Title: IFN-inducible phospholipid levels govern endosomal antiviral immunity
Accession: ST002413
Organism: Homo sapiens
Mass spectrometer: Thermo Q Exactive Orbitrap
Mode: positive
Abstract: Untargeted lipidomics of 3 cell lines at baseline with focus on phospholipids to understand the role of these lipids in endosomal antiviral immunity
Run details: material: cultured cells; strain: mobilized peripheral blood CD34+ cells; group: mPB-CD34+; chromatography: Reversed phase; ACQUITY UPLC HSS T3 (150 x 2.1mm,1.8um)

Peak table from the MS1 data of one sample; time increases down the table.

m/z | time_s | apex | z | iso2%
721.5776 | 668 | 1.1e5 | 1 | -
572.5249 | 668 | 5.7e4 | 1 | -
467.4093 | 668 | 2.7e4 | - | -
726.6954 | 668 | 2.5e4 | - | -
855.7022 | 668 | 1.8e4 | - | -
1038.8029 | 668 | 1.1e4 | - | -
461.3605 | 668 | 9.5e3 | - | -
725.6402 | 670 | 7.6e4 | 1 | -
689.5690 | 670 | 6.4e4 | 1 | -
647.4585 | 670 | 4.0e4 | - | -
213.1961 | 670 | 3.7e4 | - | -
439.3781 | 670 | 2.2e4 | - | -
840.7292 | 670 | 1.8e4 | - | -
846.7276 | 670 | 1.7e4 | - | -
768.7069 | 670 | 1.7e4 | - | -
781.6621 | 670 | 1.5e4 | - | -
754.6912 | 670 | 1.5e4 | - | -
286.2377 | 670 | 1.2e4 | - | -
696.6859 | 670 | 4.7e4 | 1 | -
804.6812 | 670 | 1.4e4 | - | -
988.6421 | 670 | 1.3e4 | - | -
295.2268 | 670 | 1.0e4 | - | -
710.6293 | 672 | 1.0e5 | 1 | -
921.3117 | 672 | 3.5e4 | - | -
843.7318 | 672 | 2.6e4 | 1 | -
971.7245 | 672 | 2.4e4 | - | -
840.6269 | 672 | 2.3e4 | - | -
385.3466 | 672 | 2.3e4 | - | -
171.1765 | 672 | 2.2e4 | - | -
929.6773 | 672 | 1.7e4 | - | -
715.5892 | 672 | 1.6e4 | - | -
265.0867 | 672 | 1.4e4 | - | -
271.2269 | 672 | 1.2e4 | - | -
227.9965 | 672 | 1.2e4 | - | -
222.0399 | 672 | 1.0e4 | - | -
300.2897 | 672 | 9.8e3 | - | -
586.5408 | 672 | 4.5e4 | 1 | -
596.5978 | 672 | 2.0e4 | - | -
664.6588 | 672 | 1.9e4 | - | -
205.0860 | 672 | 1.4e4 | - | -
736.6447 | 673 | 3.6e4 | 1 | -
128.1202 | 673 | 3.6e4 | - | -
989.6435 | 673 | 1.1e4 | - | -
203.0089 | 673 | 1.0e4 | - | -
761.5873 | 673 | 9.5e3 | - | -
828.6913 | 674 | 5.2e4 | 1 | -
698.6293 | 674 | 4.0e4 | 1 | -
740.7118 | 674 | 3.9e4 | - | -
180.1093 | 674 | 3.8e4 | - | -
466.1757 | 674 | 1.6e4 | - | -
376.2178 | 674 | 1.5e4 | - | -
134.1451 | 674 | 1.4e4 | - | -
292.8759 | 674 | 1.3e4 | - | -
159.0417 | 674 | 1.2e4 | - | -
144.0381 | 675 | 1.1e4 | - | -
153.0904 | 675 | 3.9e4 | - | -
127.1276 | 675 | 3.1e4 | - | -
155.1005 | 675 | 2.3e4 | - | -
710.7012 | 675 | 2.2e4 | - | -
952.7119 | 675 | 2.2e4 | - | -
670.6341 | 675 | 2.0e4 | - | -
724.6448 | 675 | 2.0e4 | - | -
132.1332 | 675 | 2.0e4 | - | -
666.6757 | 675 | 1.9e4 | - | -
972.7702 | 675 | 1.9e4 | - | -
854.7430 | 675 | 1.5e4 | - | -
155.0875 | 675 | 1.4e4 | - | -
336.3260 | 675 | 1.2e4 | - | -
372.3191 | 675 | 1.2e4 | - | -
127.0833 | 675 | 9.6e3 | - | -
678.6754 | 677 | 6.1e4 | 1 | -
141.1432 | 677 | 5.4e4 | - | -
155.1595 | 677 | 5.3e4 | - | -
141.0918 | 677 | 2.1e4 | - | -
155.1336 | 677 | 2.0e4 | - | -
174.1490 | 677 | 1.2e4 | - | -
132.1451 | 677 | 1.1e4 | - | -
169.1775 | 677 | 2.6e4 | - | -
696.6493 | 677 | 2.4e4 | 1 | -
750.6603 | 677 | 2.1e4 | - | -
584.5611 | 677 | 1.5e4 | - | -
700.5715 | 677 | 1.4e4 | - | -
154.1230 | 677 | 1.2e4 | - | -
139.0503 | 677 | 1.2e4 | - | -
225.1486 | 677 | 1.1e4 | - | -
680.4812 | 677 | 1.1e4 | - | -
175.9548 | 677 | 8.5e3 | - | -
780.6615 | 679 | 4.5e4 | - | -
270.2064 | 679 | 2.8e4 | - | -
845.7264 | 679 | 2.6e4 | - | -
449.1489 | 679 | 2.4e4 | - | -
972.7244 | 679 | 1.4e4 | - | -
198.1983 | 679 | 1.1e4 | - | -
145.1335 | 679 | 2.6e4 | - | -
883.7343 | 679 | 2.3e4 | 1 | -
281.2475 | 679 | 1.3e4 | - | -
200.2010 | 679 | 1.3e4 | - | -
441.3938 | 679 | 1.3e4 | - | -
207.1381 | 679 | 1.2e4 | - | -
413.3627 | 679 | 1.1e4 | - | -
247.0276 | 679 | 8.8e3 | - | -
842.7076 | 680 | 1.0e5 | 1 | 16
600.5562 | 680 | 8.0e4 | 1 | -
717.6003 | 680 | 5.2e4 | 1 | -
753.6748 | 680 | 5.0e4 | 1 | -
495.4410 | 680 | 2.1e4 | - | -
684.6490 | 680 | 1.8e4 | - | -
467.4095 | 680 | 1.6e4 | - | -
656.4589 | 680 | 1.2e4 | - | -
172.1696 | 680 | 1.2e4 | - | -
733.5756 | 680 | 1.2e4 | - | -
782.7222 | 680 | 1.1e4 | - | -
868.7586 | 680 | 9.7e3 | - | -
227.2007 | 680 | 9.5e3 | - | -
724.7174 | 681 | 5.8e4 | 1 | -
680.6912 | 681 | 3.7e4 | - | -
743.6177 | 681 | 2.2e4 | - | -
796.7382 | 681 | 1.2e4 | - | -
852.7010 | 681 | 1.1e4 | - | -
253.1799 | 681 | 8.6e3 | - | -
156.1516 | 682 | 8.5e4 | - | -
375.2144 | 682 | 6.3e4 | - | -
970.7224 | 682 | 3.2e4 | - | -
249.1851 | 682 | 2.1e4 | - | -
928.6759 | 682 | 2.1e4 | - | -
132.1022 | 682 | 1.3e4 | - | -
158.1177 | 682 | 1.1e4 | - | -
1275.0881 | 682 | 1.1e4 | - | -
141.1494 | 682 | 1.0e4 | - | -
1111.8436 | 682 | 1.0e4 | - | -
170.1614 | 682 | 8.9e3 | - | -
144.1747 | 682 | 8.3e3 | - | -
764.6760 | 682 | 1.1e5 | 1 | -
856.7231 | 682 | 1.0e5 | 1 | 20
1030.6898 | 682 | 2.7e4 | - | -
897.7488 | 682 | 1.7e4 | - | -
150.1278 | 682 | 1.4e4 | - | -
215.9785 | 682 | 1.3e4 | - | -
415.2112 | 682 | 1.1e4 | - | -
312.2532 | 682 | 1.1e4 | - | -
285.2425 | 682 | 9.5e3 | - | -
283.1175 | 682 | 8.8e3 | - | -
170.1177 | 682 | 8.5e3 | - | -
726.6605 | 684 | 8.3e4 | 1 | -
132.1335 | 684 | 2.1e4 | - | -
752.6759 | 684 | 6.6e4 | - | -
790.6919 | 684 | 4.5e4 | 1 | -
614.5718 | 684 | 3.5e4 | 1 | -
738.7318 | 684 | 2.3e4 | - | -
624.6284 | 684 | 1.9e4 | - | -
1032.6907 | 684 | 1.8e4 | - | -
441.2612 | 684 | 1.7e4 | - | -
420.3187 | 684 | 1.2e4 | - | -
372.3193 | 684 | 1.0e4 | - | -
263.0914 | 684 | 9.4e3 | - | -
698.6649 | 686 | 3.3e4 | 1 | -
663.6280 | 686 | 1.7e4 | - | -
694.7064 | 686 | 1.5e4 | - | -
728.6038 | 686 | 1.1e4 | - | -
174.1126 | 686 | 6.3e4 | - | -
242.1750 | 686 | 4.9e4 | - | -
850.6986 | 686 | 3.1e4 | - | -
778.6916 | 687 | 7.9e4 | 1 | -
892.7453 | 687 | 5.0e4 | - | -
155.2088 | 687 | 2.3e4 | - | -
387.1802 | 687 | 2.0e4 | - | -
129.1105 | 687 | 2.0e4 | - | -
235.2331 | 687 | 2.0e4 | - | -
911.7652 | 687 | 1.9e4 | 1 | -
141.1854 | 687 | 1.9e4 | - | -
280.1624 | 687 | 1.9e4 | - | -
249.2483 | 687 | 1.7e4 | - | -
724.6807 | 687 | 1.6e4 | - | -
1110.8428 | 687 | 1.2e4 | - | -
1155.8926 | 687 | 1.2e4 | - | -
216.1960 | 687 | 1.0e4 | - | -
127.1631 | 687 | 9.3e3 | - | -
672.5400 | 687 | 9.3e3 | - | -
225.2155 | 687 | 8.0e3 | - | -
894.7478 | 688 | 2.7e4 | 1 | -
626.6081 | 688 | 2.7e4 | 1 | -
953.7141 | 688 | 1.6e4 | - | -
152.1072 | 688 | 1.3e4 | - | -
295.2267 | 688 | 1.2e4 | - | -
187.1441 | 688 | 1.1e4 | - | -
255.1955 | 688 | 9.1e3 | - | -
424.3632 | 688 | 8.6e3 | - | -
804.7094 | 689 | 4.1e4 | 1 | -
712.6807 | 689 | 2.7e4 | 1 | -
267.1954 | 689 | 2.4e4 | - | -
1225.9330 | 689 | 1.4e4 | - | -
242.2478 | 689 | 1.2e4 | - | -
455.4095 | 689 | 1.1e4 | - | -
155.1070 | 689 | 1.0e4 | - | -
155.1486 | 689 | 7.0e4 | - | -
745.6314 | 689 | 4.1e4 | 1 | -
1152.8897 | 689 | 3.8e4 | - | -
752.7483 | 689 | 3.8e4 | 1 | -
708.7230 | 689 | 3.5e4 | - | -
141.1460 | 689 | 3.1e4 | - | -
